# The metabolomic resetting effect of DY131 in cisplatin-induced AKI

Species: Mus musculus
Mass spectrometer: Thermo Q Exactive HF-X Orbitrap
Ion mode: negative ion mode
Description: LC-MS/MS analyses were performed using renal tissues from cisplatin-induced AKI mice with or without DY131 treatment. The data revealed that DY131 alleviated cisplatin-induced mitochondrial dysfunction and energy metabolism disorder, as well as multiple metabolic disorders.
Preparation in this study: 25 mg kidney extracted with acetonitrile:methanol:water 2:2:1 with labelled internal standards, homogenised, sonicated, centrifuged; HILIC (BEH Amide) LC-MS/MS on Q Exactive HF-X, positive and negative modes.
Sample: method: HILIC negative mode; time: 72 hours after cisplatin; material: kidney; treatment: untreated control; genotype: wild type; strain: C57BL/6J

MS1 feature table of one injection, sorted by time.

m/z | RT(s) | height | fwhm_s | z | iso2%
277.061 | 344 | 3.3e4 | 6 | - | -
350.869 | 344 | 2.6e4 | 9 | - | -
123.901 | 345 | 1.6e5 | 9 | - | -
269.125 | 345 | 8.8e4 | 4 | - | -
133.013 | 345 | 6.5e4 | 29 | - | -
236.860 | 345 | 2.2e4 | 10 | - | -
168.102 | 345 | 2.0e4 | 27 | - | -
334.838 | 345 | 1.9e4 | 9 | - | -
183.973 | 345 | 1.2e4 | 8 | - | -
93.033 | 347 | 1.5e4 | 13 | - | -
186.112 | 347 | 1.0e4 | 7 | - | -
102.055 | 348 | 1.3e5 | 7 | - | -
162.939 | 348 | 6.0e4 | 7 | - | -
167.012 | 348 | 3.5e4 | 9 | - | -
211.081 | 348 | 2.4e4 | 7 | - | -
252.892 | 348 | 2.2e4 | 12 | - | -
284.267 | 348 | 2.1e4 | 10 | - | -
207.050 | 348 | 1.3e4 | 8 | - | -
174.991 | 348 | 6.4e4 | 22 | - | -
269.212 | 348 | 2.0e4 | 19 | - | -
153.029 | 348 | 1.7e4 | 26 | - | -
192.066 | 349 | 1.5e4 | 20 | - | -
240.160 | 349 | 9.8e3 | 9 | - | -
170.045 | 349 | 8.9e3 | 8 | - | -
228.080 | 350 | 4.5e4 | 6 | - | -
235.981 | 350 | 2.7e4 | 8 | - | -
172.097 | 350 | 1.6e4 | 9 | - | -
376.906 | 350 | 1.1e4 | 13 | - | -
187.097 | 351 | 1.4e5 | 5 | - | -
295.227 | 351 | 2.0e4 | 16 | - | -
171.102 | 352 | 1.4e5 | 11 | - | -
167.020 | 352 | 1.2e5 | 4 | - | -
112.998 | 352 | 7.1e4 | 11 | - | -
255.109 | 352 | 2.2e4 | 5 | - | -
162.055 | 352 | 2.0e4 | 24 | - | -
217.108 | 352 | 1.8e4 | 9 | - | -
71.013 | 352 | 1.2e4 | 15 | - | -
419.064 | 353 | 4.8e4 | 5 | - | -
213.016 | 353 | 2.8e4 | 6 | - | -
181.013 | 353 | 2.2e4 | 24 | - | -
160.039 | 353 | 1.8e4 | 16 | - | -
199.169 | 353 | 1.4e4 | 11 | - | -
215.032 | 353 | 9.6e3 | 6 | - | -
140.028 | 354 | 8.3e4 | 4 | - | -
156.023 | 354 | 7.7e4 | 4 | - | -
243.091 | 354 | 2.7e4 | 4 | - | -
278.929 | 354 | 1.7e4 | 10 | - | -
220.007 | 354 | 1.4e4 | 11 | - | -
169.086 | 354 | 1.4e4 | 12 | - | -
418.067 | 354 | 1.2e4 | 6 | - | -
282.251 | 355 | 2.4e4 | 27 | - | -
241.011 | 355 | 2.1e4 | 4 | - | -
205.082 | 356 | 9.5e4 | 4 | - | -
149.044 | 356 | 9.2e4 | 4 | - | -
272.161 | 356 | 5.8e4 | 10 | - | -
186.076 | 356 | 1.4e4 | 11 | - | -
165.040 | 357 | 3.6e4 | 8 | - | -
127.896 | 357 | 2.6e4 | 16 | - | -
139.025 | 357 | 2.4e4 | 25 | - | -
236.105 | 357 | 1.1e4 | 12 | - | -
207.050 | 358 | 4.8e4 | 5 | - | -
185.081 | 359 | 3.8e4 | 9 | - | -
190.036 | 359 | 1.8e4 | 16 | - | -
335.039 | 359 | 1.4e4 | 8 | - | -
113.023 | 360 | 8.0e4 | 22 | - | -
145.061 | 360 | 6.5e4 | 4 | - | -
240.098 | 360 | 4.7e4 | 5 | - | -
253.217 | 360 | 2.9e4 | 22 | - | -
78.958 | 360 | 2.4e4 | 8 | - | -
230.103 | 360 | 2.3e4 | 5 | - | -
182.031 | 360 | 1.6e4 | 25 | - | -
103.955 | 360 | 1.1e4 | 7 | - | -
308.187 | 360 | 1.0e4 | 12 | - | -
232.057 | 360 | 9.7e3 | 4 | - | -
234.025 | 361 | 2.7e4 | 11 | - | -
237.061 | 361 | 2.0e4 | 11 | - | -
303.232 | 361 | 1.5e4 | 24 | - | -
360.035 | 361 | 1.5e4 | 11 | - | -
211.108 | 362 | 1.1e4 | 8 | - | -
248.002 | 362 | 9.2e3 | 5 | - | -
280.061 | 363 | 7.0e4 | 7 | - | -
129.018 | 363 | 6.8e4 | 9 | - | -
260.088 | 363 | 6.3e4 | 4 | - | -
250.038 | 363 | 1.7e4 | 5 | - | -
204.052 | 363 | 1.6e4 | 15 | - | -
294.029 | 364 | 2.2e5 | 8 | 1 | -
150.041 | 364 | 1.3e5 | 33 | - | -
192.989 | 364 | 8.2e4 | 6 | - | -
145.049 | 364 | 2.7e4 | 6 | - | -
112.998 | 365 | 6.9e4 | 4 | - | -
102.018 | 365 | 3.6e4 | 8 | - | -
169.061 | 365 | 1.8e4 | 13 | - | -
106.040 | 365 | 1.1e4 | 12 | - | -
173.986 | 366 | 2.0e4 | 6 | - | -
103.002 | 367 | 1.9e5 | 4 | - | -
537.664 | 367 | 4.5e4 | 5 | 2 | -
315.080 | 367 | 4.1e4 | 10 | - | -
82.953 | 367 | 2.6e4 | 10 | - | -
166.983 | 367 | 2.0e4 | 13 | - | -
514.673 | 368 | 1.9e5 | 4 | 1 | -
